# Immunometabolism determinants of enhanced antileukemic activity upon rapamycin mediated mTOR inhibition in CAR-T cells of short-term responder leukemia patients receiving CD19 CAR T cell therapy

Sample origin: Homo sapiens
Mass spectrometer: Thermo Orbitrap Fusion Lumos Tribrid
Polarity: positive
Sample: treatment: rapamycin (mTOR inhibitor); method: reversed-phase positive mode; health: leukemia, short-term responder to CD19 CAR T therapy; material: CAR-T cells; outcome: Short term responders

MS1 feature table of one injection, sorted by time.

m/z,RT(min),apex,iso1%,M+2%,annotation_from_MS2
158.9613,8.43,6.3e6,-,-,
158.9613,8.51,5.8e6,-,-,
158.9613,8.75,5.5e6,-,-,
122.0964,8.82,5.9e6,-,-,C8H12N+
158.9613,8.85,5.6e6,-,-,
122.0964,8.88,7.8e6,8,-,C8H12N+
220.1181,8.89,2.9e6,10,-,pantothenic acid; C9H17NO5 [M+H]+
158.9613,8.96,5.5e6,-,-,
188.0707,9.12,1.0e7,12,-,
205.0971,9.12,7.4e6,13,-,C11H13N2O2+
175.0673,9.12,5.3e6,-,-,
343.1101,9.12,5.0e6,-,-,
349.0799,9.12,2.3e6,6,7,
358.0748,9.13,1.1e7,-,-,
135.0747,9.13,6.4e6,-,-,
359.0824,9.13,5.4e6,-,-,
117.0642,9.13,5.1e6,-,-,
106.0765,9.13,4.6e6,-,-,
349.1273,9.13,4.1e6,-,-,
367.0903,9.13,4.1e6,9,8,
153.0853,9.13,3.7e6,-,-,
248.0312,9.13,3.0e6,-,-,
327.1327,9.13,2.7e6,12,9,
197.0492,9.13,2.7e6,-,-,
495.1881,9.13,2.4e6,-,-,
122.0964,9.20,4.5e6,-,-,C8H12N+
158.9613,9.24,5.3e6,-,-,
122.0964,9.24,4.7e6,9,-,C8H12N+
298.0970,9.32,8.9e6,11,4,C11H15N5O3S [M+H]+
158.9613,9.36,5.0e6,-,-,
139.9822,9.40,3.3e6,-,-,
158.9613,9.44,5.2e6,-,-,
122.0964,9.44,4.3e6,-,-,C8H12N+
139.9822,9.52,2.9e6,-,-,
158.9613,9.61,5.3e6,-,-,
122.0964,9.61,4.1e6,-,-,C8H12N+
709.9349,9.64,7.5e6,3,-,
828.0892,9.64,6.8e6,6,-,
710.0780,9.64,6.8e6,-,-,
709.7918,9.64,5.4e6,9,-,
710.2212,9.64,5.0e6,-,-,
827.9220,9.64,4.7e6,130,-,
828.4233,9.64,4.2e6,-,-,
710.3642,9.64,3.2e6,-,-,
621.3190,9.64,2.6e6,-,-,
709.6485,9.64,2.3e6,41,-,
114.0913,9.65,3.1e6,7,-,
706.0830,9.71,6.3e6,2,-,
706.2262,9.71,6.0e6,-,-,
823.5954,9.71,5.1e6,4,-,
705.9398,9.71,5.0e6,13,-,
706.3692,9.71,4.7e6,-,-,
823.4283,9.71,3.9e6,139,-,
823.9295,9.71,3.7e6,-,-,
617.9483,9.71,2.8e6,-,-,
706.5126,9.71,2.6e6,-,-,
618.0737,9.71,2.3e6,-,-,
158.9613,9.79,4.7e6,-,-,
158.9613,9.92,4.9e6,-,-,
122.0964,9.92,4.1e6,-,-,C8H12N+
144.9822,9.92,2.8e6,-,-,
344.2278,9.96,2.7e6,14,2,C14H30O8 [M+NH4]+
158.9613,10.01,4.8e6,-,-,
388.2540,10.12,2.8e6,19,3,C16H34O9 [M+NH4]+
138.0913,10.21,3.3e6,9,-,C8H12NO+
432.2802,10.25,2.4e6,22,4,
122.0964,10.27,4.3e6,-,-,C8H12N+
158.9613,10.28,4.6e6,-,-,
476.3063,10.37,2.5e6,22,4,
144.9822,10.39,3.4e6,-,-,
158.9613,10.42,4.6e6,-,-,
158.9613,10.48,4.7e6,-,-,
144.9822,10.51,3.8e6,-,-,
158.9613,10.64,4.4e6,-,-,
122.0964,10.77,5.5e6,-,-,C8H12N+
200.1434,10.87,7.2e6,15,-,
158.9613,10.97,4.6e6,4,-,
122.0964,11.15,6.0e6,-,-,C8H12N+
202.2165,11.20,3.8e6,14,-,
158.9613,11.23,4.4e6,-,-,
355.0633,11.47,3.0e6,21,-,
123.0804,11.68,2.4e6,-,-,
269.1568,11.69,2.2e6,-,-,C15H25O2S+
246.2428,11.75,2.9e6,13,-,C14H32NO2+
122.0964,11.77,8.3e6,-,-,C8H12N+
212.1645,11.82,4.3e6,14,-,
230.1752,11.83,2.6e6,13,-,C12H24NO3+
200.1645,11.87,2.4e6,12,-,
195.1380,12.16,2.7e6,15,-,C12H19O2+
226.1803,12.21,1.4e7,14,-,C13H24NO2+
244.1908,12.21,8.9e6,14,-,C13H26NO3+
266.1727,12.21,3.7e6,16,-,C13H25NNaO3+
138.0913,12.22,2.7e6,-,-,C8H12NO+
274.2740,12.34,1.1e7,16,-,
214.1801,12.35,7.3e6,13,-,
290.2692,12.39,2.4e6,23,-,C16H36NO3+
257.1931,12.60,4.4e6,-,-,
111.0202,12.76,2.6e6,-,-,
228.1960,12.77,1.5e7,15,-,C13H26NO2+
250.1778,12.77,3.5e6,17,-,
279.0933,12.79,4.5e7,20,2,
122.0964,12.81,1.3e7,-,-,C8H12N+
269.2112,12.81,5.1e6,16,-,
309.2048,12.81,2.7e6,18,-,
255.1775,12.82,9.1e6,15,12,C15H27OS+
240.1959,12.87,4.2e6,-,-,
158.1540,12.89,2.1e7,10,-,C9H20NO+
223.0639,12.89,4.3e6,-,-,
255.1591,12.89,2.3e6,13,-,
172.1696,13.03,5.7e6,10,-,
387.1801,13.04,6.1e6,21,-,C22H27O6+
404.2067,13.04,2.5e6,25,-,C22H30NO6+
122.0964,13.07,1.5e7,-,-,C8H12N+
267.1955,13.07,4.7e6,19,-,C16H27O3+
122.0964,13.14,1.6e7,-,-,C8H12N+
209.1536,13.17,3.1e6,15,-,C13H21O2+
376.2593,13.22,7.7e7,24,3,C21H34N3O3+
393.2860,13.22,2.7e7,21,3,C21H37N4O3+
421.3173,13.22,6.0e6,27,-,
398.2411,13.22,3.9e6,23,-,
415.2116,13.23,2.8e6,23,-,
311.1854,13.25,5.3e6,19,-,C17H27O5+
254.2115,13.25,3.0e6,17,-,C15H28NO2+
237.1851,13.25,2.7e6,17,-,C15H25O2+
327.0082,13.26,2.6e6,-,-,
329.0052,13.26,2.2e6,-,-,
139.9879,13.40,2.5e6,-,-,
415.2115,13.46,5.1e7,26,4,
387.1930,13.46,3.1e7,22,3,
432.2379,13.46,1.7e7,28,5,
460.2693,13.46,4.9e6,31,6,C26H38NO6+
409.1751,13.46,4.3e6,22,-,
119.0855,13.46,4.0e6,8,-,
297.2426,13.46,2.5e6,19,-,C18H33O3+
331.1305,13.46,2.3e6,-,-,
122.0964,13.47,1.9e7,-,-,C8H12N+
437.1933,13.47,8.8e6,26,5,
227.2007,13.63,3.2e6,15,-,C14H27O2+
415.2117,13.69,1.0e7,26,-,
437.1936,13.69,2.6e6,28,-,
295.2271,13.70,3.4e6,22,-,C18H31O3+
369.3516,13.73,2.5e6,30,-,C27H45+
354.2851,13.82,7.0e7,19,2,C17H40NO6+
359.2405,13.83,2.5e6,-,-,
123.0804,13.86,6.6e6,-,-,C8H11O+
664.3460,13.87,2.4e6,33,-,
200.2009,13.88,1.7e7,12,-,C12H26NO+
223.0639,13.89,2.7e6,-,-,
310.2591,13.90,3.5e6,16,-,C15H36NO5+
477.1802,13.91,3.2e6,27,-,
219.1956,13.94,6.6e6,12,-,
139.9879,13.95,3.3e6,-,-,
241.1984,13.96,7.0e6,14,5,
703.5749,13.96,3.2e6,45,-,
494.8118,14.00,3.8e6,15,-,
158.9613,14.01,3.3e6,-,-,
526.2926,14.02,6.3e6,31,-,C27H45NO7P+
123.0997,14.05,2.5e6,-,-,
502.2930,14.08,1.9e7,26,5,
361.2738,14.08,3.2e6,23,-,C23H37O3+
297.2427,14.12,3.9e6,22,-,C18H33O3+
279.2319,14.12,2.4e6,20,-,C18H31O2+
139.9879,14.20,3.4e6,-,-,
528.3084,14.21,5.9e6,31,-,C27H47NO7P+
235.1695,14.23,3.3e6,14,-,
139.9878,14.24,3.5e6,-,-,
525.1803,14.26,2.3e6,28,-,
530.2879,14.37,5.9e6,27,-,C26H45NO8P+
123.0997,14.41,3.5e6,-,-,
139.9878,14.41,4.0e6,-,-,
544.3401,14.41,3.0e6,32,-,
368.4251,14.44,3.0e6,32,-,
399.2508,14.45,1.0e7,20,-,C18H40O7P+
139.9878,14.47,4.2e6,-,-,
269.2477,14.51,4.4e6,13,-,C17H33O2+
122.0964,14.53,4.2e7,-,-,C8H12N+
372.3472,14.53,2.5e6,-,-,C22H46NO3+
784.5777,14.54,2.5e6,-,-,
123.0997,14.57,4.5e6,-,-,
297.0827,14.58,2.3e6,21,-,
124.0868,14.61,6.2e6,-,-,
111.0202,14.62,9.3e6,-,-,
782.5692,14.63,1.5e7,-,-,
480.3087,14.63,3.5e6,29,-,LPE 18:1; C23H46NO7P [M+H]+
530.3243,14.63,3.3e6,27,-,LPE 22:4; C27H48NO7P [M+H]+
337.2738,14.68,2.3e6,21,-,C21H37O3+
355.2843,14.70,2.3e6,-,-,C21H39O4+
268.0825,14.71,1.2e7,14,10,
783.5727,14.72,7.5e6,-,-,
123.0997,14.72,4.8e6,-,-,
299.2584,14.78,2.4e6,-,-,C18H35O3+
123.0997,14.82,5.1e6,-,-,
139.9878,14.82,4.9e6,-,-,
339.2893,14.85,5.9e6,23,-,C21H39O3+
768.5537,14.90,4.4e6,44,-,
780.5538,14.90,2.8e6,-,-,PC 36:5; C44H78NO8P [M+H]+
228.2324,14.90,7.5e6,15,-,C14H30NO+
338.3419,14.90,3.4e6,30,-,
123.0804,14.95,9.8e6,-,-,C8H11O+
139.9878,14.95,4.7e6,-,-,
123.0997,14.96,5.7e6,-,-,
644.4947,14.96,2.7e6,35,-,
600.4685,14.99,3.7e6,32,-,
124.0868,15.00,1.1e7,-,-,
556.4418,15.01,4.5e6,39,-,
123.0803,15.02,1.1e7,-,-,C8H11O+
512.4156,15.02,5.3e6,35,-,C26H58NO8+
468.3895,15.04,5.7e6,25,-,C24H54NO7+
122.0964,15.05,7.1e7,-,-,C8H12N+
424.3636,15.06,4.5e6,29,-,
380.3371,15.06,2.5e6,-,-,
111.0202,15.07,8.3e6,-,-,
485.2900,15.08,3.9e6,28,-,C29H41O6+
502.3165,15.08,2.9e6,33,-,
123.0803,15.09,1.0e7,-,-,C8H11O+
122.0965,15.14,7.4e7,-,-,C8H12N+
355.0700,15.18,5.1e6,30,18,
297.0827,15.19,1.1e7,19,14,
223.0639,15.19,9.7e6,-,-,
371.1012,15.20,1.2e7,30,21,
463.1307,15.20,1.2e7,40,26,
480.1572,15.20,7.6e6,36,28,
445.1202,15.20,6.9e6,34,20,
299.0620,15.20,5.5e6,24,-,
248.0590,15.20,3.6e6,-,-,
281.0510,15.20,3.4e6,-,-,
322.0779,15.21,2.4e6,28,-,
122.0964,15.23,7.7e7,-,-,C8H12N+
268.2456,15.25,5.8e6,-,-,
311.2947,15.26,3.6e6,25,-,
123.0803,15.27,1.0e7,-,-,C8H11O+
702.2136,15.28,3.1e7,64,49,
702.5364,15.28,2.7e6,40,-,
663.4541,15.30,5.3e7,44,10,
680.4804,15.30,8.8e6,44,16,
658.5105,15.30,4.4e6,38,-,
607.3914,15.30,3.3e6,36,-,
614.4841,15.32,5.8e6,38,-,
637.3056,15.33,7.4e7,37,8,
654.3323,15.33,2.4e7,38,7,
682.3633,15.33,7.8e6,38,-,
659.2875,15.33,3.0e6,39,-,
581.2430,15.33,2.7e6,27,-,
570.4578,15.34,9.9e6,29,-,C29H64NO9+
482.4053,15.36,1.7e7,25,-,C25H56NO7+
526.4315,15.36,1.5e7,33,-,C27H60NO8+
708.5116,15.36,1.4e7,51,14,
806.5692,15.36,3.2e6,-,-,C46H81NO8P+
438.3792,15.38,1.2e7,28,-,C23H52NO6+
394.3528,15.39,5.8e6,25,-,C21H48NO5+
122.0990,15.39,2.7e6,-,-,
379.3207,15.39,2.4e6,34,-,
122.1003,15.40,3.0e6,-,-,
427.3034,15.41,3.2e6,25,-,
387.3106,15.42,4.3e6,30,-,C22H43O5+
522.5972,15.43,2.5e6,41,-,
139.9878,15.44,5.5e6,-,-,
124.0868,15.48,3.1e7,-,-,
182.9852,15.48,3.1e6,-,-,
381.3363,15.51,7.0e6,27,-,C24H45O3+
398.3629,15.51,2.5e6,-,-,
426.3945,15.51,2.5e6,33,-,
850.2507,15.52,1.3e7,81,75,
683.3475,15.52,4.0e6,36,-,
137.0961,15.52,4.0e6,-,-,C9H13O+
169.0859,15.52,3.4e6,-,-,C9H13O3+
700.3735,15.52,2.6e6,-,-,
728.4050,15.52,2.3e6,51,-,
141.9586,15.55,2.7e6,-,-,
110.0200,15.55,2.5e6,-,-,
111.0202,15.56,1.3e7,-,-,
112.0179,15.56,5.4e6,-,-,
100.5099,15.56,3.4e6,-,-,
270.2792,15.60,7.6e6,17,-,
183.1017,15.60,2.3e6,-,-,
141.9833,15.61,2.4e6,-,-,
138.0913,15.62,2.6e7,-,-,C8H12NO+
256.2636,15.62,9.5e6,15,-,C16H34NO+
184.9856,15.62,4.9e6,-,-,
584.4735,15.64,4.4e6,28,-,
628.5001,15.64,2.8e6,38,-,
336.2018,15.67,4.1e6,-,-,C15H30NO7+
290.1601,15.67,2.7e6,-,-,
235.1325,15.67,3.3e6,-,-,
359.2445,15.67,3.0e6,-,-,
496.4208,15.69,8.4e6,35,-,
540.4472,15.69,5.5e6,38,-,
358.2442,15.69,3.3e6,39,-,
320.2069,15.69,2.7e6,-,-,
390.2488,15.69,2.5e6,-,-,
392.2280,15.69,2.5e6,-,-,
420.2594,15.70,2.6e6,-,-,
324.2018,15.70,2.2e6,-,-,
998.2878,15.70,4.2e6,89,-,
364.2331,15.70,4.0e6,-,-,C17H34NO7+
318.1913,15.70,3.9e6,-,-,C15H28NO6+
376.2329,15.70,3.1e6,-,-,C18H34NO7+
380.2279,15.70,2.5e6,39,-,
452.3946,15.71,8.7e6,23,-,
130.1590,15.71,2.5e6,-,-,
408.3685,15.72,4.8e6,28,-,
1000.2867,15.73,3.1e6,-,-,
111.0202,15.75,1.0e7,-,-,
139.9879,15.75,5.3e6,-,-,
554.1756,15.76,6.0e7,48,33,
371.1011,15.76,5.3e7,29,17,
355.0699,15.76,2.0e7,28,17,
223.0638,15.76,9.8e6,-,-,
248.0590,15.76,5.4e6,-,-,
537.1493,15.76,4.7e6,54,33,
519.1387,15.76,3.9e6,44,29,
445.1200,15.76,3.2e6,33,25,
582.2069,15.77,6.3e6,49,30,
124.0869,15.78,2.9e7,6,-,
550.6284,15.78,1.3e7,43,10,
118.1226,15.80,2.5e6,-,-,
122.0964,15.81,1.4e8,9,1,C8H12N+
124.0868,15.84,2.9e7,-,-,
647.4224,15.84,3.1e6,47,16,
111.0202,15.85,7.1e6,-,-,
144.9821,15.86,7.1e7,4,44,
121.9662,15.86,3.8e6,-,-,
103.9554,15.86,2.5e6,-,-,
924.2697,15.91,9.2e6,84,77,
683.3474,15.91,3.9e6,40,-,
346.2224,15.93,2.9e6,-,-,C17H32NO6+
138.0913,15.93,2.8e7,-,-,C8H12NO+
202.2165,15.93,3.5e6,-,-,C12H28NO+
124.0868,15.96,2.9e7,-,-,
459.2659,15.96,2.3e6,42,-,
353.3415,15.96,2.3e6,30,-,
704.1929,15.97,2.8e6,68,54,
179.1067,15.97,2.7e6,-,-,C11H15O2+
928.2668,15.98,2.3e6,-,-,
352.2330,15.99,3.9e6,-,-,C16H34NO7+
332.2069,15.99,2.5e6,-,-,
124.0868,16.00,3.0e7,-,-,
408.2595,16.00,2.4e6,-,-,
123.0803,16.06,1.3e7,-,-,C8H11O+
455.3346,16.06,3.9e6,34,-,
415.3421,16.06,3.7e6,18,-,
139.0753,16.06,2.8e6,-,-,
302.1965,16.08,2.4e6,-,-,C15H28NO5+
404.2644,16.08,2.4e6,-,-,C20H38NO7+
111.0804,16.11,2.4e6,-,-,
274.1650,16.13,2.6e6,-,-,C13H24NO5+
426.3945,16.14,2.5e6,25,-,
362.2174,16.15,2.7e6,-,-,C17H32NO7+
124.0868,16.17,2.7e7,-,-,
423.3837,16.17,4.4e6,27,-,C27H51O3+
645.4664,16.23,3.4e6,71,-,
623.4527,16.26,3.8e6,73,-,
601.4401,16.27,5.0e6,59,-,
579.4266,16.28,4.8e6,62,-,
557.4134,16.30,3.8e6,67,-,
535.4002,16.31,2.7e6,51,-,
415.1940,16.34,2.3e6,-,-,
628.1946,16.37,8.7e7,53,36,
371.1010,16.37,1.6e7,33,19,
355.0699,16.37,1.3e7,30,18,
445.1200,16.37,6.5e6,35,22,
223.0638,16.37,5.1e6,-,-,
656.2259,16.37,4.0e6,-,-,
429.0887,16.37,3.3e6,35,-,
633.1496,16.37,3.1e6,47,32,
248.0589,16.37,2.9e6,-,-,
657.2266,16.37,2.7e6,64,-,
284.2949,16.37,2.3e6,-,-,
647.4221,16.41,2.2e6,48,-,
537.5352,16.42,3.2e6,45,-,
124.0869,16.46,2.1e7,-,-,
138.0913,16.48,2.7e7,-,-,C8H12NO+
1148.3217,16.50,2.5e6,-,-,
124.0868,16.51,4.0e7,-,-,
1147.3241,16.53,2.6e6,-,-,
122.0964,16.57,1.2e8,-,-,C8H12N+
665.4322,16.57,4.3e6,45,16,
247.1667,16.58,4.2e6,-,-,C12H19N6+
1072.3052,16.61,3.2e6,-,-,
536.1649,16.61,2.4e6,50,-,
1146.3235,16.61,2.4e6,-,-,
124.0869,16.63,1.7e7,-,-,
311.1468,16.70,5.1e6,-,-,
313.1626,16.70,4.6e6,18,-,
369.1883,16.70,4.3e6,-,-,
439.2304,16.70,2.4e6,-,-,
329.1572,16.71,1.0e7,-,-,
393.2977,16.71,4.4e6,30,-,
1074.3037,16.71,3.3e6,-,-,
403.1940,16.71,3.1e6,-,-,
409.2201,16.71,2.2e6,-,-,
383.2043,16.71,2.4e6,-,-,
341.1570,16.72,4.6e6,-,-,
459.2200,16.72,3.3e6,-,-,
367.1727,16.72,2.9e6,-,-,
427.2303,16.72,2.7e6,-,-,
517.2617,16.72,2.2e6,-,-,
1073.3060,16.73,3.2e6,-,-,
399.1991,16.73,3.0e6,-,-,C18H32NaO8+
323.1467,16.73,2.9e6,-,-,
